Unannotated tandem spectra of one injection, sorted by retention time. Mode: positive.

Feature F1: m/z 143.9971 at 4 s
- Very strong [above 70% of base peak]: 84.960
- Medium [10-30%]: 100.112 114.115 102.970
- Weak [below 10%]: 122.020 72.081 120.024 79.018 120.981

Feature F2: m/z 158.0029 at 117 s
- Very strong [above 70% of base peak]: 125.003 106.992 128.951
- Strong [30-70%]: 55.935 97.008 135.946 113.964
- Medium [10-30%]: 146.962 78.997 107.951 90.948 90.977 88.969 153.956 72.937 72.081 131.975
- Weak [below 10%]: 125.961 70.958 148.019 73.945 98.096 105.935 89.940 130.008 114.972

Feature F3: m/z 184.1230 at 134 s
- Very strong [above 70% of base peak]: 84.960
- Medium [10-30%]: 143.997 58.066 102.970 162.007 184.123
- Weak [below 10%]: 59.073 125.987 114.956 117.980 113.964 116.972 72.081 115.964

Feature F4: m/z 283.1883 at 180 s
- Very strong [above 70% of base peak]: 283.188
- Medium [10-30%]: 80.948 123.081 58.066 97.065 111.081 137.097 74.097
- Weak [below 10%]: 215.226 81.070 125.096 135.081 117.070 83.877 107.086 111.022 109.065 52.939 54.048

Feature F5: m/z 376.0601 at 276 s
- Very strong [above 70% of base peak]: 98.984
- Medium [10-30%]: 176.990 174.992 252.998
- Weak [below 10%]: 95.086 90.977 254.995 99.044 341.251 123.081 109.101 213.229 85.065 100.989 113.060 324.829 114.059 346.907 304.965 92.979 71.049 213.153 97.885 95.099

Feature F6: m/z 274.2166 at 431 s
- Very strong [above 70% of base peak]: 274.217
- Medium [10-30%]: 192.139 256.264
- Weak [below 10%]: 88.076 91.891 107.967 103.886 136.925 172.155 97.065 105.060 51.914

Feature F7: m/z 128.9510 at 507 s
- Very strong [above 70% of base peak]: 87.004
- Strong [30-70%]: 113.964
- Medium [10-30%]: 77.999
- Weak [below 10%]: 96.009 86.007 111.968

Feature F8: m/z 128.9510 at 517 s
- Very strong [above 70% of base peak]: 87.004
- Strong [30-70%]: 113.964
- Medium [10-30%]: 77.999
- Weak [below 10%]: 88.953 96.009 86.007 87.055 111.968

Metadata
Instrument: Q Exactive
Study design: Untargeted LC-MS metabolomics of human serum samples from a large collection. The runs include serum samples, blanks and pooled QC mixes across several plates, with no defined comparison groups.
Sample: run type: blank
Dataset: U19 T1000 Serum Untargeted Metabolomics
